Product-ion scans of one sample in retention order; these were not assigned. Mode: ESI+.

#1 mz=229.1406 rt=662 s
229.142 100, 184.891 17, 184.021 8, 175.143 7, 145.958 6, 119.975 5, 186.976 5, 200.973 5, 211.123 5, 148.084 4

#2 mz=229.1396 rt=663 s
229.140 100, 184.889 21, 158.963 12, 148.086 10, 189.109 8, 157.076 6, 119.977 6, 187.982 5, 142.993 5, 186.911 4

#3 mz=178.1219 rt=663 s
178.120 100, 119.048 28, 153.940 7, 132.919 5

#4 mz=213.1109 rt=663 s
213.113 100, 132.067 9, 102.948 9, 196.106 8, 130.083 6

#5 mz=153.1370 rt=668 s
153.137 100, 108.080 10, 120.024 10, 109.074 10, 109.104 9, 126.064 8, 135.055 7, 123.087 6

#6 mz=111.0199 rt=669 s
97.012 100, 106.015 95, 88.004 48, 96.011 31, 79.000 31, 109.016 21, 100.013 19, 78.000 17, 107.014 16

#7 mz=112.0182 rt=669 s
97.009 100, 98.006 41, 88.003 40, 106.014 32, 109.018 26, 108.014 17, 79.998 9, 107.015 9, 101.003 8, 98.960 8

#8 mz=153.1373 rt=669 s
153.137 100, 126.093 10, 137.104 8, 89.003 7, 84.081 7, 123.091 6, 123.061 6, 136.049 5

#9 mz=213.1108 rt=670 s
213.113 100, 145.075 15, 130.085 8, 197.112 8

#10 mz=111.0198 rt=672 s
106.014 100, 97.011 89, 88.004 67, 109.018 48, 89.001 35, 100.012 33, 98.001 19, 96.011 17, 87.983 15, 87.009 14

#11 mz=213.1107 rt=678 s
213.111 100, 130.085 28, 172.073 10, 198.081 8, 172.052 7, 142.950 7, 187.120 6, 169.076 6, 211.031 4

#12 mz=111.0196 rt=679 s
97.010 100, 88.004 56, 106.012 53, 78.999 43, 100.012 27, 89.004 20, 107.011 18, 109.020 12, 105.013 9, 105.982 7

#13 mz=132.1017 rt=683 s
97.010 100, 132.100 100, 88.001 93, 120.023 84, 110.019 69, 111.019 67, 106.014 56, 121.969 53, 113.019 49, 109.020 48

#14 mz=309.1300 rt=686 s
309.127 100, 178.049 26, 168.069 20, 168.037 17, 158.082 14, 196.056 13, 307.314 13, 101.072 12, 307.229 12, 182.884 11

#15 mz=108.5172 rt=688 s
88.004 100, 95.014 39

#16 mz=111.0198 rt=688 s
97.009 100, 106.013 71, 98.007 60, 88.006 59, 109.018 33, 100.009 19, 107.011 16, 99.015 15, 87.094 14, 98.917 14

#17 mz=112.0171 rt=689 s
97.009 100, 106.014 59, 98.009 55, 88.005 40, 109.019 34, 107.012 29, 100.012 29, 80.000 20, 110.018 16, 89.001 14

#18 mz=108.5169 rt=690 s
108.516 100, 99.516 81, 98.488 51, 99.211 20

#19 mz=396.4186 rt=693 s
396.417 100, 226.949 16, 90.979 12, 158.963 10, 182.893 9, 335.727 7, 184.082 7, 235.093 7, 284.810 6, 258.874 6

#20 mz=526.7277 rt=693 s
190.901 100, 90.979 18, 208.910 17, 184.893 16, 252.861 15, 455.319 15, 415.959 14, 443.328 13, 446.708 13, 365.005 12

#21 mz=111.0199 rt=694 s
88.005 100, 106.013 72, 97.010 69, 98.008 55, 109.021 28, 100.013 27, 107.009 23, 100.999 20, 106.948 7

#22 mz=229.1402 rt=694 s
229.137 100, 186.979 12, 184.884 8, 163.973 7, 149.073 6, 209.108 5, 156.980 5, 205.951 5, 160.976 4, 187.085 4

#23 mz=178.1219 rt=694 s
178.124 100, 120.044 11, 119.048 8, 153.932 8, 96.079 8, 162.092 8, 135.925 7

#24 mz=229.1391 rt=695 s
229.139 100, 175.103 13, 211.125 12, 90.976 10, 119.975 10, 122.095 9, 173.081 9, 186.949 9, 149.076 9, 189.112 9

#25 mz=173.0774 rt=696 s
173.076 100, 130.062 21, 156.064 9, 81.914 8, 113.033 5

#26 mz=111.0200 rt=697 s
97.010 100, 106.016 49, 88.003 39, 109.018 36, 100.009 26, 101.027 16, 89.002 14, 100.988 12, 99.011 10

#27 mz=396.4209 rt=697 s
396.418 100, 379.312 12, 184.885 10, 190.903 10, 162.084 9, 226.958 8, 198.837 6, 254.216 6, 328.124 6, 379.182 6

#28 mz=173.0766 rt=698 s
173.077 100, 130.061 19, 131.064 7

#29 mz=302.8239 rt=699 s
245.891 100, 237.906 97, 262.889 90, 90.976 77, 230.139 77, 184.886 74, 220.864 74, 275.117 74, 301.137 74, 91.052 68

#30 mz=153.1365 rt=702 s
153.138 100, 124.086 12, 111.019 8, 122.940 8, 141.013 7, 111.092 6, 137.106 6, 110.067 3

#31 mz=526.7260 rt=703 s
190.900 100, 162.905 23, 184.888 20, 191.897 17, 524.599 17, 226.947 17, 456.307 15, 157.100 14, 450.241 14, 310.360 14

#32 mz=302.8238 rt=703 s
301.167 100, 301.139 98, 162.921 77, 249.912 70, 236.896 67, 237.893 62, 171.988 60, 172.981 60, 259.858 55, 261.892 55

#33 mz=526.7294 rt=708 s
190.901 100, 191.901 35, 524.276 15, 226.942 14, 80.949 14, 208.910 12, 192.075 11, 387.877 11, 358.822 10, 388.753 10

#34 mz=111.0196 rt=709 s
97.009 100, 106.014 53, 100.016 40, 98.008 32, 89.000 31, 88.006 26, 111.021 24, 109.018 19, 96.012 16, 99.901 13

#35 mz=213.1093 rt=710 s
213.111 100, 195.118 7, 195.945 7, 100.073 7, 94.063 6, 132.066 6, 210.126 5, 173.093 4

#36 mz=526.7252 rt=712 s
190.900 100, 188.906 43, 191.899 40, 90.976 32, 193.083 26, 361.124 21, 208.912 18, 190.967 17, 508.297 14, 408.785 13

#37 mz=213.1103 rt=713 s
213.114 100, 143.059 18, 103.939 12, 199.071 9, 168.063 8, 85.082 6

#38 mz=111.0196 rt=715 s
97.009 100, 78.999 53, 88.004 48, 99.012 34, 98.007 31, 106.014 27, 109.014 26, 100.009 17, 96.885 16, 92.946 15

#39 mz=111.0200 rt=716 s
97.010 100, 109.021 75, 100.015 47, 88.004 25, 103.938 25, 98.006 24, 87.003 22, 111.021 17, 106.014 15, 106.845 11

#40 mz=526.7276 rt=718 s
190.901 100, 523.626 18, 228.063 16, 456.864 16, 524.632 13, 208.910 12, 239.001 12, 307.153 12, 375.836 12, 191.870 11

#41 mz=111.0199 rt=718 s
97.010 100, 109.020 80, 98.007 32, 83.996 28, 88.004 24, 101.010 24

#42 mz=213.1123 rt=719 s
213.113 100, 130.094 14, 167.082 9, 147.057 7, 174.099 7, 195.104 7, 197.085 7, 186.032 7, 91.053 6, 117.056 6

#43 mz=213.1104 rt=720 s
213.113 100, 130.085 12, 195.996 11, 126.053 9, 154.964 9, 110.103 7, 148.095 7, 145.045 6

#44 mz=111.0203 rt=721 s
97.010 100, 88.004 63, 106.012 26, 98.011 18, 78.998 15, 100.011 13, 111.020 12, 97.999 11, 109.141 7

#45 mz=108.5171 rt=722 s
77.499 100, 100.013 65

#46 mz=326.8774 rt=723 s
158.962 100, 90.979 67, 261.891 38, 284.909 33, 279.904 25, 243.877 21, 285.897 19, 263.899 18, 264.897 17, 220.869 16

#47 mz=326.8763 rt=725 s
90.976 100, 158.963 46, 261.895 46, 279.906 26, 243.886 24, 190.899 20, 281.902 16, 286.908 15, 304.997 14, 230.860 13

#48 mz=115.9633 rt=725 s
115.962 100, 92.950 28

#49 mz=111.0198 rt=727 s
97.008 100, 106.015 39, 88.004 28, 109.017 20, 79.001 15, 82.937 14, 79.996 12, 100.014 12, 102.957 10, 93.044 8

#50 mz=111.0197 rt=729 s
97.010 100, 100.010 74, 106.017 39, 99.014 30, 88.002 23, 109.020 23, 98.008 22, 74.935 9

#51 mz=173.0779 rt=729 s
173.079 100, 130.061 18, 155.043 8, 131.074 8, 158.946 6

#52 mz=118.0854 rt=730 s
118.085 100, 76.931 7

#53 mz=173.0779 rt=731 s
173.077 100, 130.061 17, 133.057 6

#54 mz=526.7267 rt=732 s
190.900 100, 191.900 18, 523.601 17, 226.950 14, 188.913 12, 370.891 11, 262.869 9, 109.100 8, 137.056 8, 306.928 8

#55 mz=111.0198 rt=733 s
97.007 100, 109.018 100, 88.003 95, 98.007 54, 100.011 41, 106.015 32, 108.019 30

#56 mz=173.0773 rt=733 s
173.078 100, 130.062 22

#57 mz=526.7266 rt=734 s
190.903 100, 208.907 26, 226.944 24, 90.977 18, 507.553 17, 184.894 15, 271.132 14, 525.045 14, 238.221 13, 266.260 13

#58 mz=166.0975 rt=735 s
166.094 100, 124.085 35, 125.071 22, 107.056 19, 80.947 17, 151.005 14, 122.084 13, 149.071 9, 106.901 6

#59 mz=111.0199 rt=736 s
97.009 100, 109.018 52, 89.004 32, 106.014 28, 88.003 25, 87.005 22, 97.993 17, 101.011 15, 96.008 14, 100.946 14

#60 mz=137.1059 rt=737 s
137.104 100, 79.023 10, 80.951 7, 119.959 6, 117.953 4

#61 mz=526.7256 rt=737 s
190.901 100, 523.593 14, 444.845 14, 388.850 13, 524.253 13, 296.098 12, 358.976 10, 191.897 10, 134.998 10, 226.950 10

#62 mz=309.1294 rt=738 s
309.128 100, 139.998 15, 82.944 14, 81.044 12, 139.095 11, 182.894 11, 140.909 10, 293.106 10, 307.240 10, 242.850 10

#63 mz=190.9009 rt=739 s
104.005 100, 107.968 95, 77.905 70, 97.076 70, 167.939 60, 172.891 58, 145.905 53, 123.092 49, 117.058 42, 150.075 37

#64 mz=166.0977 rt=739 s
166.095 100, 124.087 21, 148.089 13, 124.072 11, 149.082 7, 125.096 7, 80.948 6, 126.087 5, 151.009 5, 149.026 4

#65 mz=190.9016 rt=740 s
190.900 100, 146.914 41, 104.007 34, 175.087 31, 84.045 30, 120.941 30, 167.967 30, 149.073 27, 119.051 25, 125.856 25

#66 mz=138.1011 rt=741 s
138.101 100, 79.022 11, 79.012 10, 94.064 8, 115.965 7

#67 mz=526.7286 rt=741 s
190.898 100, 208.920 18, 209.925 16, 188.907 15, 160.987 15, 158.965 14, 174.994 14, 90.970 13, 157.034 13, 281.094 12

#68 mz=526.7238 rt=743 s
190.901 100, 184.889 22, 344.772 18, 524.599 17, 90.977 17, 226.950 15, 191.903 14, 446.723 14, 448.683 14, 82.947 13

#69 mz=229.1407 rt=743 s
229.140 100, 119.974 12, 163.965 7, 80.948 6, 186.980 6, 121.972 4, 90.978 3, 211.125 3, 188.965 3, 199.104 3

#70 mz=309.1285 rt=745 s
309.127 100, 140.903 19, 120.942 15, 197.040 14, 120.030 13, 249.073 13, 257.087 12, 80.950 12, 184.891 12, 263.120 12

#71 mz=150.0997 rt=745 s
150.102 100, 116.968 19, 80.948 17, 123.969 17, 81.075 15, 136.098 13, 122.071 12, 148.081 12, 81.054 11, 108.065 11

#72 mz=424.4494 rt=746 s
424.452 100, 200.196 11, 90.977 4, 184.890 3, 353.795 2, 231.227 2, 191.902 2, 218.913 2, 181.051 2, 361.403 2

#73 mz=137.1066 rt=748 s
137.106 100, 135.098 9

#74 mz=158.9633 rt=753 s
90.976 100, 158.964 13, 91.981 7, 145.964 6, 130.059 6, 121.968 5

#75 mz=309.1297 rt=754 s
309.127 100, 307.144 16, 266.978 10, 128.978 9, 222.163 9, 154.991 8, 148.045 8, 242.844 8, 181.028 7, 184.897 7

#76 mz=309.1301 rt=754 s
309.131 100, 197.046 20, 187.069 15, 305.683 15, 240.901 14, 182.038 13, 226.952 13, 286.053 13, 221.971 12, 267.052 11

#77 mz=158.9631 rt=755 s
90.975 100, 158.963 33, 116.045 7, 101.000 5, 132.988 4

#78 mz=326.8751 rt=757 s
158.964 100, 90.976 70, 261.895 53, 243.887 32, 279.903 27, 251.909 20, 284.914 19, 286.904 19, 280.899 18, 245.886 17

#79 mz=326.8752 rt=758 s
90.977 100, 158.965 76, 261.897 45, 243.881 19, 233.899 16, 279.904 16, 190.902 15, 264.895 11, 284.909 10, 281.902 9

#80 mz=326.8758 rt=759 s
158.963 100, 90.975 76, 261.895 61, 279.903 32, 190.898 28, 184.974 18, 210.873 15, 140.089 15, 253.901 15, 194.873 14

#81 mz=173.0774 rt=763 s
173.077 100, 130.063 12, 96.044 7, 151.929 7, 86.078 6, 103.045 6, 133.081 6, 110.108 5, 131.060 5

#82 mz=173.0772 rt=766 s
173.077 100, 163.976 8, 79.012 4, 90.972 3, 130.089 3, 131.043 3

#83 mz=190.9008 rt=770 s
190.902 100, 146.082 25, 83.029 24, 133.051 22, 122.019 20, 107.970 17, 108.902 17, 149.069 17, 123.973 15, 125.063 15

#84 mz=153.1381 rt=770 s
153.139 100, 113.069 2

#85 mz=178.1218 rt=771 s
178.125 100, 119.050 23, 136.089 9, 149.079 8, 160.106 8, 137.104 8, 134.075 8, 137.082 7, 148.112 5

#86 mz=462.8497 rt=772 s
226.949 100, 158.964 46, 90.975 23, 294.939 17, 135.973 15, 419.869 15, 460.959 15, 202.134 14, 298.084 13, 267.260 12

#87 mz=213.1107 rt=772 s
213.111 100, 130.084 10, 191.239 7, 186.061 5, 146.083 5, 77.004 4, 198.112 4, 199.109 3

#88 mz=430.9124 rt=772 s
226.953 100, 429.285 15, 104.007 13, 158.958 13, 229.077 12, 167.006 11, 260.947 11, 300.099 10, 366.132 10, 320.851 10

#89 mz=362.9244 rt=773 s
226.948 100, 90.976 48, 158.961 25, 361.244 14, 360.997 11, 227.960 10, 294.072 10, 329.272 9, 82.941 8, 361.138 8

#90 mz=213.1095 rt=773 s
213.111 100, 173.095 14, 186.102 9, 130.058 6

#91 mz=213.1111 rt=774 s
213.111 100, 130.084 13, 169.031 8, 179.103 7, 115.965 6, 146.055 6, 174.105 5, 166.079 5, 196.087 4, 131.086 3

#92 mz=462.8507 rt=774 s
90.977 100, 226.953 58, 294.947 36, 158.965 29, 414.785 19, 148.987 15, 190.885 15, 267.046 14, 460.291 14, 162.998 14

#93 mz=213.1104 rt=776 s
213.109 100, 130.085 15, 81.071 10, 131.060 10, 198.098 8, 150.065 6, 153.163 6

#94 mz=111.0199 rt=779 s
100.946 100, 106.010 98, 88.002 68, 97.007 63, 109.019 29

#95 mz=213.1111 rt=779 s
213.109 100, 130.087 17, 197.983 10, 101.070 7, 173.095 6

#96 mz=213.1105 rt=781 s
213.112 100, 130.089 17, 171.101 8, 173.088 6, 94.064 6, 196.942 4, 211.092 4

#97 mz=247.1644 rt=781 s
124.086 100, 247.163 51, 125.090 17, 148.089 16, 165.113 13, 188.982 10, 189.992 10, 134.977 9, 206.152 9, 228.233 9

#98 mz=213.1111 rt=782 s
213.114 100, 153.081 11, 152.108 10, 130.086 9, 166.139 9, 131.090 8, 172.087 8, 144.002 6, 174.100 6, 173.070 6

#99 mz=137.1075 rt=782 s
137.106 100, 116.970 7

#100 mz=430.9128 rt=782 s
226.949 100, 158.966 56, 90.976 24, 429.315 21, 428.316 17, 184.885 13, 252.972 12, 387.971 12, 163.002 11, 199.129 10

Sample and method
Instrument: maXis
Run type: blank
Title: CalTech murine model autism study
MassIVE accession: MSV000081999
